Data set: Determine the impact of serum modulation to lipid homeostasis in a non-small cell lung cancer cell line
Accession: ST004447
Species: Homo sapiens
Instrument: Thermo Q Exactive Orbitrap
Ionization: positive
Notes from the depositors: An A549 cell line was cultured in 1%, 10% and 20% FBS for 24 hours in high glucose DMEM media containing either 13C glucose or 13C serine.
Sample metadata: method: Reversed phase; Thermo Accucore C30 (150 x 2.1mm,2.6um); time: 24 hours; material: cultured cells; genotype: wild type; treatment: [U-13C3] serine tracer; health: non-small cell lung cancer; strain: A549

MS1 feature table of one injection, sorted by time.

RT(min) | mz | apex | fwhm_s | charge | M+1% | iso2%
30.26 | 1073.019 | 1.0e5 | 19 | 1 | 72 | -
30.27 | 292.133 | 1.6e5 | 522 | - | - | -
30.28 | 726.712 | 8.8e4 | 9 | - | - | -
30.30 | 557.409 | 9.6e4 | 454 | - | - | -
30.30 | 369.351 | 8.8e4 | 10 | - | - | -
30.33 | 527.504 | 9.7e4 | 408 | - | - | -
30.33 | 538.287 | 8.6e4 | 448 | - | - | -
30.34 | 766.743 | 1.2e5 | 9 | - | - | -
30.37 | 401.268 | 9.2e4 | 456 | - | - | -
30.46 | 379.237 | 7.0e5 | 835 | - | - | -
30.51 | 322.176 | 9.8e4 | 5 | - | - | -
30.53 | 482.447 | 1.5e5 | 412 | - | - | -
30.55 | 716.199 | 2.1e5 | 447 | - | - | -
30.59 | 1047.003 | 1.7e5 | 10 | 1 | 67 | -
30.61 | 1206.331 | 8.6e4 | 93 | - | - | -
30.62 | 1314.313 | 1.3e5 | 424 | - | - | -
30.64 | 253.195 | 1.1e5 | 559 | - | - | -
30.67 | 630.331 | 1.8e5 | 470 | - | - | -
30.67 | 910.257 | 8.8e4 | 71 | - | - | -
30.69 | 366.372 | 8.6e4 | 295 | - | - | -
30.70 | 442.337 | 5.2e5 | 982 | - | - | -
30.70 | 516.292 | 9.8e4 | 498 | - | - | -
30.74 | 722.720 | 8.6e4 | 30 | - | - | -
30.77 | 788.572 | 8.9e4 | 323 | - | - | -
30.81 | 273.184 | 9.1e4 | 430 | - | - | -
30.82 | 271.205 | 1.7e5 | 416 | - | - | -
30.82 | 630.333 | 1.1e5 | 7 | - | - | -
30.83 | 1280.350 | 9.4e4 | 213 | - | - | -
30.87 | 1020.989 | 8.5e4 | 9 | 1 | 75 | -
30.91 | 369.351 | 3.2e5 | 10 | 1 | 29 | -
30.92 | 1132.313 | 8.5e4 | 48 | - | - | -
30.94 | 453.238 | 9.3e4 | 43 | - | - | -
30.95 | 785.714 | 1.3e5 | 10 | 1 | 72 | -
30.96 | 226.042 | 9.6e4 | 488 | - | - | -
31.07 | 1020.989 | 8.9e4 | 15 | - | - | -
31.09 | 343.105 | 1.4e5 | 720 | - | - | -
31.10 | 281.051 | 2.2e5 | 842 | - | - | -
31.10 | 227.022 | 1.7e5 | 676 | - | - | -
31.15 | 908.235 | 1.4e5 | 375 | - | - | -
31.21 | 896.296 | 8.5e4 | 261 | - | - | -
31.23 | 1228.298 | 1.0e5 | 529 | - | - | -
31.28 | 329.174 | 8.7e4 | 348 | - | - | -
31.29 | 652.187 | 1.8e5 | 416 | - | - | -
31.29 | 321.314 | 9.3e4 | 505 | - | - | -
31.33 | 224.063 | 1.4e5 | 441 | - | - | -
31.35 | 525.470 | 1.2e5 | 261 | - | - | -
31.35 | 424.363 | 1.0e5 | 598 | - | - | -
31.35 | 290.159 | 8.5e4 | 549 | - | - | -
31.37 | 512.494 | 1.1e5 | 272 | - | - | -
31.43 | 313.179 | 1.2e5 | 529 | - | - | -
31.47 | 301.179 | 1.3e5 | 727 | - | - | -
31.47 | 493.480 | 1.2e5 | 268 | - | - | -
31.50 | 754.743 | 2.4e5 | 11 | 1 | 56 | -
31.50 | 1378.325 | 1.4e5 | 26 | - | - | -
31.51 | 556.173 | 2.0e5 | 930 | 1 | 31 | -
31.51 | 342.107 | 1.7e5 | 789 | - | - | -
31.51 | 369.351 | 1.3e5 | 11 | - | - | -
31.51 | 249.184 | 9.8e4 | 537 | - | - | -
31.51 | 285.148 | 8.7e4 | 487 | - | - | -
31.54 | 1354.369 | 8.6e4 | 74 | - | - | -
31.55 | 567.554 | 1.2e5 | 295 | - | - | -
31.55 | 465.448 | 1.1e5 | 305 | - | - | -
31.55 | 268.263 | 9.6e4 | 519 | - | - | -
31.59 | 322.174 | 1.3e5 | 103 | - | - | -
31.62 | 315.195 | 2.1e5 | 557 | - | - | -
31.63 | 283.121 | 1.9e5 | 484 | - | - | -
31.66 | 1250.300 | 1.2e5 | 115 | - | - | -
31.67 | 223.096 | 2.0e5 | 721 | - | - | -
31.75 | 225.043 | 6.3e5 | 853 | - | - | -
31.85 | 300.061 | 1.2e5 | 580 | - | - | -
31.86 | 948.967 | 9.7e4 | 11 | 1 | 64 | -
31.87 | 446.119 | 9.5e4 | 60 | - | - | -
31.88 | 250.086 | 2.7e5 | 828 | - | - | -
31.88 | 329.210 | 1.4e5 | 743 | - | - | -
31.94 | 497.438 | 9.1e4 | 300 | - | - | -
31.95 | 289.058 | 1.1e5 | 584 | - | - | -
31.99 | 287.079 | 2.1e5 | 569 | - | - | -
32.14 | 298.081 | 1.3e5 | 883 | - | - | -
32.14 | 330.209 | 8.5e4 | 20 | - | - | -
32.19 | 677.661 | 9.2e4 | 52 | - | - | -
32.20 | 539.522 | 2.2e5 | 314 | - | - | -
32.20 | 595.585 | 1.1e5 | 258 | - | - | -
32.20 | 272.172 | 9.5e4 | 541 | - | - | -
32.21 | 235.119 | 1.8e5 | 555 | - | - | -
32.28 | 316.227 | 9.3e4 | 180 | - | - | -
32.29 | 575.257 | 9.3e4 | 96 | - | - | -
32.29 | 804.488 | 9.0e4 | 395 | - | - | -
32.30 | 417.228 | 4.9e5 | 930 | - | - | -
32.30 | 406.138 | 1.8e5 | 887 | - | - | -
32.30 | 848.514 | 8.8e4 | 194 | - | - | -
32.31 | 285.100 | 2.4e5 | 736 | - | - | -
32.31 | 332.119 | 1.9e5 | 504 | - | - | -
32.32 | 483.459 | 2.5e5 | 380 | - | - | -
32.39 | 542.390 | 8.7e4 | 271 | - | - | -
32.40 | 209.081 | 1.6e5 | 809 | - | - | -
32.42 | 631.192 | 8.5e4 | 39 | - | - | -
32.46 | 579.514 | 1.8e5 | 171 | - | - | -
32.46 | 596.290 | 9.1e4 | 189 | - | - | -
32.51 | 505.496 | 1.0e5 | 445 | - | - | -
32.58 | 1354.369 | 8.7e4 | 70 | - | - | -
32.64 | 594.601 | 9.2e4 | 280 | - | - | -
32.65 | 1132.314 | 8.5e4 | 81 | - | - | -
32.67 | 500.379 | 6.1e5 | 1079 | - | - | -
32.67 | 556.297 | 9.0e4 | 407 | - | - | -
32.74 | 399.250 | 1.4e5 | 844 | - | - | -
32.79 | 467.428 | 1.4e5 | 592 | - | - | -
32.82 | 511.490 | 3.1e5 | 350 | - | - | -
32.83 | 520.395 | 9.0e4 | 15 | - | - | -
32.89 | 782.774 | 2.5e5 | 11 | - | - | -
32.89 | 369.351 | 1.2e5 | 10 | - | - | -
32.92 | 783.777 | 1.5e5 | 12 | - | - | -
32.94 | 491.373 | 8.8e4 | 23 | - | - | -
32.94 | 746.519 | 8.7e4 | 43 | - | - | -
32.99 | 521.512 | 8.8e4 | 337 | - | - | -
33.01 | 271.169 | 4.3e5 | 812 | - | - | -
33.03 | 279.159 | 3.2e5 | 930 | - | - | -
33.04 | 310.143 | 1.9e5 | 517 | - | - | -
33.10 | 322.176 | 9.9e4 | 3 | - | - | -
33.12 | 538.145 | 1.3e5 | 812 | - | - | -
33.14 | 225.060 | 1.0e5 | 573 | - | - | -
33.15 | 371.162 | 1.5e5 | 605 | - | - | -
33.16 | 464.130 | 8.7e4 | 26 | - | - | -
33.20 | 1351.372 | 1.2e5 | 33 | - | - | -
33.26 | 353.265 | 9.4e4 | 443 | - | - | -
33.26 | 449.432 | 8.9e4 | 444 | - | - | -
33.29 | 463.130 | 3.0e5 | 904 | - | - | -
33.31 | 251.149 | 1.0e5 | 407 | - | - | -
33.31 | 836.237 | 9.2e4 | 166 | - | - | -
33.32 | 615.449 | 9.3e4 | 543 | - | - | -
33.32 | 1350.371 | 8.5e4 | 32 | - | - | -
33.34 | 219.195 | 9.6e4 | 570 | - | - | -
33.35 | 453.238 | 8.9e4 | 162 | - | - | -
33.41 | 522.204 | 1.0e5 | 576 | - | - | -
33.53 | 297.082 | 7.5e5 | 907 | - | - | -
33.53 | 523.452 | 1.8e5 | 430 | - | - | -
33.53 | 477.464 | 1.2e5 | 290 | - | - | -
33.53 | 381.297 | 1.1e5 | 420 | - | - | -
33.53 | 587.311 | 1.0e5 | 120 | - | - | -
33.58 | 721.576 | 1.1e5 | 167 | - | - | -
33.62 | 552.485 | 9.3e4 | 360 | - | - | -
33.63 | 361.326 | 9.7e4 | 223 | - | - | -
33.69 | 607.546 | 1.0e5 | 281 | - | - | -
33.70 | 322.176 | 9.7e4 | 16 | - | - | -
33.75 | 250.038 | 8.6e4 | 197 | - | - | -
33.79 | 551.483 | 2.4e5 | 442 | - | - | -
33.81 | 203.052 | 1.7e5 | 62 | - | - | -
33.81 | 1079.192 | 1.1e5 | 120 | - | - | -
33.82 | 368.425 | 4.1e5 | 576 | - | - | -
33.83 | 338.144 | 1.7e5 | 912 | - | - | -
33.84 | 369.428 | 1.2e5 | 66 | - | - | -
33.85 | 332.331 | 9.7e4 | 604 | - | - | -
33.88 | 1271.231 | 1.0e5 | 40 | - | - | -
33.90 | 1143.204 | 1.1e5 | 140 | - | - | -
33.95 | 360.323 | 3.9e5 | 296 | - | - | -
33.95 | 1015.180 | 1.2e5 | 91 | - | - | -
34.04 | 337.074 | 2.5e5 | 99 | - | - | -
34.07 | 1335.242 | 9.6e4 | 91 | - | - | -
34.08 | 254.161 | 3.1e5 | 130 | - | - | -
34.10 | 384.193 | 1.8e5 | 92 | 1 | 30 | -
34.18 | 685.435 | 1.2e5 | 159 | - | - | -
34.24 | 341.028 | 9.4e4 | 68 | - | - | -
34.25 | 241.101 | 4.4e5 | 63 | - | - | -
34.25 | 285.065 | 9.6e4 | 67 | - | - | -
34.26 | 262.091 | 2.0e5 | 63 | - | - | -
34.26 | 329.156 | 1.2e5 | 71 | - | - | -
34.26 | 425.214 | 1.0e5 | 70 | - | - | -
34.26 | 951.168 | 1.0e5 | 106 | - | - | -
34.29 | 327.141 | 1.0e5 | 105 | - | - | -
34.29 | 263.083 | 9.8e4 | 58 | - | - | -
34.34 | 591.224 | 1.8e5 | 81 | 1 | 30 | -
34.38 | 217.104 | 1.6e5 | 62 | - | - | -
34.38 | 1207.218 | 1.1e5 | 81 | - | - | -
34.39 | 737.129 | 9.0e4 | 90 | - | - | -
34.48 | 343.136 | 1.2e5 | 82 | - | - | -
34.53 | 389.250 | 1.5e5 | 69 | - | - | -
34.54 | 256.104 | 1.3e5 | 45 | - | - | -
34.56 | 485.112 | 1.3e5 | 66 | - | - | -
34.57 | 299.043 | 2.5e5 | 60 | - | - | -
34.58 | 277.082 | 3.8e5 | 54 | - | - | -
34.59 | 366.108 | 1.1e5 | 45 | - | - | -
34.62 | 277.061 | 1.3e5 | 57 | - | - | -
34.64 | 351.057 | 1.4e5 | 45 | - | - | -
34.69 | 411.093 | 2.6e5 | 71 | - | - | -
34.69 | 400.167 | 1.0e5 | 65 | - | - | -
34.70 | 216.922 | 1.8e5 | 49 | - | - | -
34.70 | 519.241 | 1.6e5 | 55 | - | - | -
34.71 | 294.938 | 1.3e5 | 26 | - | - | -
34.71 | 299.065 | 1.1e5 | 41 | - | - | -
34.72 | 360.149 | 1.9e5 | 52 | - | - | -
34.72 | 419.044 | 1.6e5 | 42 | - | - | -
34.73 | 326.128 | 6.2e5 | 55 | - | - | -
34.73 | 393.297 | 2.0e5 | 67 | - | - | -
34.73 | 271.115 | 2.0e5 | 72 | - | - | -
34.73 | 661.246 | 9.9e4 | 26 | - | - | -
34.73 | 821.377 | 9.6e4 | 43 | - | - | -
34.74 | 427.067 | 1.5e5 | 34 | - | - | -
34.76 | 487.032 | 9.0e4 | 41 | - | - | -
34.78 | 242.925 | 1.2e5 | 24 | - | - | -
34.79 | 420.884 | 1.5e5 | 31 | - | - | -
34.81 | 301.140 | 1.2e5 | 49 | - | - | -
34.83 | 362.926 | 1.9e5 | 29 | - | - | -
34.84 | 498.901 | 1.6e5 | 26 | - | - | -
34.84 | 341.099 | 6.2e5 | 42 | - | - | -
34.84 | 413.120 | 2.8e5 | 56 | 1 | 19 | -
34.84 | 258.110 | 2.8e5 | 8 | - | - | -
34.84 | 566.890 | 1.0e5 | 18 | - | - | -
34.84 | 469.168 | 9.4e4 | 75 | - | - | -
34.84 | 387.235 | 9.1e4 | 71 | - | - | -
34.85 | 226.951 | 6.9e5 | 31 | - | - | -
34.85 | 645.272 | 3.5e5 | 63 | - | - | -
34.85 | 430.913 | 2.8e5 | 24 | - | - | -
34.85 | 343.208 | 1.3e5 | 62 | - | - | -
34.85 | 352.897 | 1.1e5 | 28 | - | - | -
34.85 | 488.872 | 1.1e5 | 28 | - | - | -
34.85 | 501.086 | 1.1e5 | 26 | - | - | -
34.85 | 556.859 | 9.0e4 | 24 | - | - | -
34.85 | 329.193 | 8.8e4 | 73 | - | - | -
35.58 | 220.039 | 3.2e5 | 5 | - | - | -
35.64 | 220.191 | 3.5e5 | 12 | 1 | 11 | -
35.66 | 203.176 | 1.0e5 | 9 | - | - | -
35.69 | 218.175 | 1.6e5 | 12 | 1 | 11 | -
35.70 | 206.175 | 1.3e5 | 12 | - | - | -
35.70 | 250.201 | 1.3e5 | 8 | - | - | -
35.70 | 236.186 | 1.3e5 | 8 | - | - | -
35.70 | 234.170 | 1.1e5 | 12 | - | - | -
35.77 | 280.097 | 2.3e5 | 3 | - | - | -
35.77 | 201.009 | 2.2e5 | 3 | - | - | -
35.77 | 238.050 | 1.7e5 | 3 | - | - | -
35.77 | 261.066 | 1.4e5 | 3 | - | - | -
35.77 | 360.991 | 1.2e5 | 3 | - | - | -
35.77 | 379.014 | 9.4e4 | 4 | - | - | -
35.80 | 220.191 | 4.1e5 | 4 | - | - | -
35.80 | 218.175 | 1.4e5 | 6 | - | - | -
35.80 | 206.175 | 1.2e5 | 3 | - | - | -
35.80 | 250.201 | 1.0e5 | 3 | - | - | -
35.80 | 236.186 | 9.9e4 | 4 | - | - | -
35.80 | 278.232 | 9.8e4 | 4 | - | - | -
35.80 | 234.206 | 9.4e4 | 4 | - | - | -
35.81 | 203.175 | 1.2e5 | 6 | - | - | -
35.87 | 220.039 | 2.2e5 | 4 | - | - | -
